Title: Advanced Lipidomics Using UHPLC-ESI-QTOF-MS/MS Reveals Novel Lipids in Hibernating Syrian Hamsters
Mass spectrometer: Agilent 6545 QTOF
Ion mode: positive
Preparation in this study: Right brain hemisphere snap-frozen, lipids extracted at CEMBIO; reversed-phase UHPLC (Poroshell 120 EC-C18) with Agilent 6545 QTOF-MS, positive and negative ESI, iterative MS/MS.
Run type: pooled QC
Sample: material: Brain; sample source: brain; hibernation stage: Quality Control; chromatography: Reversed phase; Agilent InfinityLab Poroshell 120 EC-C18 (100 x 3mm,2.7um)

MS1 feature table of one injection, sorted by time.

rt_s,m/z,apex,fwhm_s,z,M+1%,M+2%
831,965.832,8.9e2,13,1,89,-
832,875.781,8.9e3,11,1,59,-
832,901.799,2.8e3,20,1,68,-
832,421.004,2.0e3,314,-,-,-
832,226.990,1.3e3,77,-,-,-
832,926.801,1.3e3,11,1,90,-
833,967.828,5.6e3,10,1,59,19
834,948.779,2.2e3,5,1,67,-
834,931.755,1.2e3,7,1,80,-
834,591.023,1.1e3,315,-,-,-
834,860.768,9.5e2,13,-,-,-
834,892.879,8.9e2,8,-,-,-
834,367.033,8.2e2,221,-,-,-
834,953.736,8.0e2,5,-,-,-
835,735.733,9.8e2,21,-,-,-
835,242.974,7.7e2,199,-,-,-
836,230.248,1.1e3,353,-,-,-
836,737.714,9.6e2,24,1,55,-
839,256.977,8.5e2,87,-,-,-
839,465.387,8.4e2,24,-,-,-
840,461.286,7.9e2,324,-,-,-
841,110.084,1.0e3,49,-,-,-
841,808.822,9.1e2,11,-,-,-
842,801.694,4.8e3,9,1,51,17
842,820.821,7.9e2,10,-,-,-
843,817.668,4.1e3,9,1,60,32
843,900.801,3.3e3,8,-,-,-
843,895.715,2.0e3,8,1,56,-
843,905.756,2.0e3,7,1,57,26
843,921.730,1.5e3,8,1,65,43
843,735.547,1.2e3,4,1,62,54
844,874.785,4.0e3,7,-,-,-
844,879.741,2.2e3,9,1,66,-
844,843.683,2.1e3,13,1,59,27
844,781.738,2.0e3,7,1,53,-
844,740.712,7.9e2,4,-,-,-
844,361.365,7.8e2,15,-,-,-
845,822.754,5.4e3,11,-,-,-
845,848.770,4.1e3,13,-,-,-
845,827.709,2.2e3,11,1,57,30
846,853.725,2.0e3,13,1,63,24
846,869.700,1.9e3,11,1,50,-
847,520.333,1.7e3,387,1,33,-
847,965.828,1.7e3,5,1,67,-
848,933.907,1.9e3,10,1,65,24
848,749.749,1.2e3,29,1,67,-
850,465.362,2.0e3,447,-,-,-
852,907.861,9.9e2,9,-,-,-
852,950.915,8.4e2,9,1,66,-
853,981.846,9.8e2,26,1,69,-
854,140.143,1.2e3,344,-,-,-
854,162.113,7.5e2,49,-,-,-
855,319.284,8.0e2,276,-,-,-
856,877.796,7.1e3,15,1,59,-
856,112.112,3.9e3,366,-,-,-
856,822.838,1.3e3,10,1,56,-
857,810.754,8.1e3,14,1,54,18
857,831.683,3.6e3,13,1,51,21
857,841.725,1.2e3,15,-,-,-
857,751.729,1.1e3,28,1,63,-
858,903.812,4.3e3,16,1,66,-
858,815.709,3.1e3,15,1,62,21
858,857.699,1.1e3,14,1,82,-
859,836.769,2.5e3,14,-,-,-
859,867.742,8.9e2,16,1,63,-
860,795.754,3.7e3,7,1,60,21
860,929.828,1.3e3,16,1,66,-
860,759.680,1.0e3,4,-,-,-
861,995.860,2.7e3,12,1,63,29
861,862.784,1.4e3,15,-,-,-
861,754.728,1.1e3,6,-,-,-
861,949.834,9.0e2,6,-,-,-
861,565.560,8.5e2,7,-,-,-
861,775.658,8.0e2,4,-,-,-
862,968.846,1.0e3,7,-,-,-
862,300.988,8.6e2,275,-,-,-
863,711.547,1.5e3,6,1,49,-
863,159.000,1.4e3,251,-,-,-
863,369.351,8.8e2,4,-,-,-
865,100.112,1.5e3,235,-,-,-
865,298.347,8.9e2,66,-,-,-
866,327.002,1.1e3,217,-,-,-
866,920.908,9.7e2,7,1,89,-
866,964.933,9.3e2,14,1,53,-
868,154.141,9.0e2,236,-,-,-
870,449.395,1.1e3,339,-,-,-
870,129.109,9.6e2,157,-,-,-
870,465.387,8.2e2,13,-,-,-
871,329.018,8.4e2,253,-,-,-
872,902.816,5.5e3,8,-,-,-
872,923.746,2.7e3,9,1,58,25
872,907.772,2.5e3,9,1,72,25
872,166.159,1.1e3,159,-,-,-
873,876.801,5.7e3,9,-,-,-
873,881.757,3.0e3,8,1,59,23
873,897.731,2.5e3,11,1,64,27
873,401.348,1.4e3,232,-,-,-
874,850.785,4.9e3,9,-,-,-
874,430.389,4.7e3,386,-,-,-
874,855.740,2.1e3,10,1,63,-
